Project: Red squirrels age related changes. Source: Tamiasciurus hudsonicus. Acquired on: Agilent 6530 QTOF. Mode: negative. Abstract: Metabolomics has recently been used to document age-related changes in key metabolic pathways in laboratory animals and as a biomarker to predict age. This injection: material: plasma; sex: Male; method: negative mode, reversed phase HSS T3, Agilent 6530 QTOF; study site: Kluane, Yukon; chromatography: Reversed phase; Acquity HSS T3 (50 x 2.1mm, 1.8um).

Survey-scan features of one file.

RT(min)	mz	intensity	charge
21.93	505.073	1.9e3	-
21.93	581.162	1.8e3	-
21.94	305.248	7.5e3	1
21.94	271.227	5.5e3	-
21.94	155.107	4.5e3	-
21.94	727.447	4.4e3	1
21.94	285.243	2.2e3	-
21.94	528.287	8.3e3	1
21.94	319.227	6.7e3	-
21.94	369.213	4.9e3	1
21.94	606.306	3.3e3	-
21.94	385.218	2.6e3	-
21.94	842.551	2.0e3	-
21.94	450.269	1.5e3	-
21.94	387.207	1.5e3	-
21.95	371.224	3.9e3	1
21.95	431.293	3.3e3	-
21.95	920.544	1.6e3	-
21.96	475.304	6.3e3	-
21.96	339.248	1.6e3	-
21.96	479.329	1.6e3	-
21.97	433.295	5.9e3	1
21.97	465.307	3.2e3	1
21.97	257.179	2.4e3	-
21.97	288.619	1.8e3	-
21.98	487.305	2.5e3	1
21.98	117.929	2.0e3	-
21.98	132.940	1.5e3	-
21.99	321.242	5.3e3	1
21.99	449.292	2.6e3	-
21.99	690.279	2.3e3	-
21.99	768.295	2.1e3	-
21.99	897.545	1.6e3	-
22.00	622.291	7.3e3	1
22.00	700.306	5.9e3	1
22.00	395.277	2.8e3	-
22.00	762.276	1.4e3	-
22.01	636.261	7.1e3	1
22.01	650.278	6.8e3	1
22.01	504.309	6.8e3	1
22.01	694.288	2.7e3	1
22.01	814.559	2.3e3	1
22.01	868.567	1.7e3	1
22.01	712.263	1.6e3	-
22.01	279.232	1.6e3	-
22.02	424.156	1.8e3	-
22.03	995.610	7.0e3	1
22.03	363.219	3.0e3	-
22.03	507.326	1.7e3	-
22.03	415.250	1.5e3	-
22.04	337.238	8.9e3	1
22.04	119.036	6.0e3	-
22.04	544.267	4.7e3	-
22.04	378.270	4.4e3	-
22.04	466.296	2.5e3	-
22.04	179.055	2.0e3	-
22.04	379.264	2.0e3	-
22.04	333.210	1.5e3	-
22.04	612.328	8.9e3	1
22.04	381.260	6.3e3	1
22.04	594.305	5.7e3	1
22.04	656.318	5.5e3	1
22.04	173.926	4.1e3	-
22.04	129.937	3.5e3	-
22.04	369.231	3.1e3	1
22.04	957.590	3.0e3	1
22.04	353.190	3.0e3	-
22.04	128.950	2.2e3	-
22.04	674.272	2.0e3	1
22.04	285.117	1.9e3	-
22.04	602.301	1.8e3	-
22.04	355.198	1.7e3	-
22.04	368.247	1.6e3	-
22.04	215.033	1.6e3	-
22.04	662.290	1.6e3	-
22.04	646.290	1.5e3	-
22.04	452.329	1.5e3	-
22.05	460.363	3.9e3	-
22.05	450.333	3.2e3	-
22.05	163.897	2.7e3	-
22.05	361.237	2.6e3	1
22.05	443.246	2.6e3	-
22.05	660.260	1.7e3	-
22.06	498.319	3.4e3	1
22.06	583.328	2.8e3	-
22.06	119.908	2.6e3	-
22.06	438.263	2.2e3	-
22.06	347.256	1.7e3	-
22.07	524.278	7.4e3	1
22.07	134.893	4.1e3	-
22.07	619.292	1.9e3	-
22.07	248.961	1.9e3	-
22.08	552.329	3.3e3	-
22.08	890.539	2.6e3	1
22.08	98.939	1.7e3	-
22.09	469.317	7.3e3	1
22.09	309.174	4.9e3	1
22.09	407.284	3.0e3	-
22.09	389.164	2.9e3	-
22.09	136.892	1.8e3	-
22.09	335.220	5.6e3	1
22.09	271.228	3.4e3	-
22.09	465.319	1.5e3	-
22.10	888.530	3.6e3	1
22.10	682.391	2.8e3	1
22.10	435.310	2.7e3	1
22.10	333.220	2.1e3	-
22.10	892.545	1.5e3	-
22.11	622.292	6.0e3	-
22.11	700.306	4.9e3	1
22.11	269.212	4.5e3	1
22.11	624.288	2.3e3	-
22.11	486.343	2.0e3	-
22.11	768.297	1.5e3	-
22.12	636.262	6.8e3	1
22.12	840.508	6.1e3	1
22.12	227.201	5.8e3	1
22.12	445.260	4.9e3	-
22.12	790.526	2.7e3	1
22.12	365.231	2.1e3	-
22.12	694.290	2.1e3	-
22.13	650.277	7.6e3	1
22.13	621.365	3.0e3	-
22.13	401.290	2.6e3	-
22.13	134.865	2.1e3	-
22.13	281.174	1.5e3	-
22.14	213.186	3.5e3	1
22.14	818.591	8.6e3	1
22.14	386.197	4.1e3	-
22.16	341.213	4.4e3	1
22.16	528.314	2.1e3	-
22.16	279.232	1.9e3	1
22.17	544.268	6.2e3	1
22.17	953.565	2.8e3	-
22.17	656.321	2.8e3	-
22.17	528.308	2.0e3	-
22.17	576.203	1.8e3	-
22.18	410.140	7.8e3	1
22.18	490.296	2.1e3	-
22.18	301.265	1.6e3	-
22.18	977.562	1.5e3	1
22.19	295.227	7.2e3	-
22.19	249.183	2.8e3	-
22.19	333.221	2.2e3	-
22.19	480.314	6.4e3	1
22.19	794.590	5.9e3	1
22.19	626.277	4.8e3	1
22.19	451.307	3.7e3	-
22.19	225.186	3.5e3	1
22.19	441.321	3.1e3	1
22.19	712.405	3.0e3	1
22.20	816.511	6.4e3	1
22.20	351.252	3.3e3	-
22.20	947.610	1.6e3	-
22.20	600.289	1.5e3	-
22.21	844.569	3.0e3	1
22.21	546.321	2.4e3	-
22.21	397.294	2.3e3	-
22.21	366.265	1.5e3	-
22.22	367.246	6.9e3	-
22.22	305.249	5.7e3	1
22.22	888.530	4.3e3	1
22.22	335.234	3.8e3	1
22.22	431.285	2.7e3	-
22.22	868.565	2.4e3	1
22.22	622.295	2.1e3	1
22.22	710.393	1.8e3	1
22.22	435.308	1.5e3	-
22.22	780.430	1.5e3	1
22.23	257.212	5.4e3	-
22.23	762.417	3.1e3	1
22.23	798.441	2.3e3	1
22.23	788.433	2.2e3	1
22.23	662.367	1.8e3	1
22.24	317.212	3.5e3	-
22.24	101.935	2.9e3	-
22.24	798.450	2.4e3	1
22.24	369.235	2.3e3	1
22.24	389.164	4.6e3	1
22.24	658.338	3.0e3	1
22.24	882.583	2.5e3	1
22.24	163.897	2.4e3	-
22.24	487.297	2.2e3	-
22.24	119.908	1.8e3	-
22.24	409.294	1.6e3	-
22.24	766.419	1.6e3	-
22.24	708.402	1.6e3	-
22.24	347.258	1.5e3	-
22.24	866.518	1.5e3	1
22.25	580.319	6.3e3	1
22.25	129.936	2.3e3	-
22.25	806.448	2.0e3	1
22.25	401.229	1.6e3	-
22.25	98.939	1.5e3	-
22.25	904.549	1.5e3	1
22.25	136.891	1.5e3	-
22.26	385.237	4.5e3	-
22.26	381.260	4.3e3	1
22.26	399.235	4.0e3	-
22.26	134.893	2.9e3	-
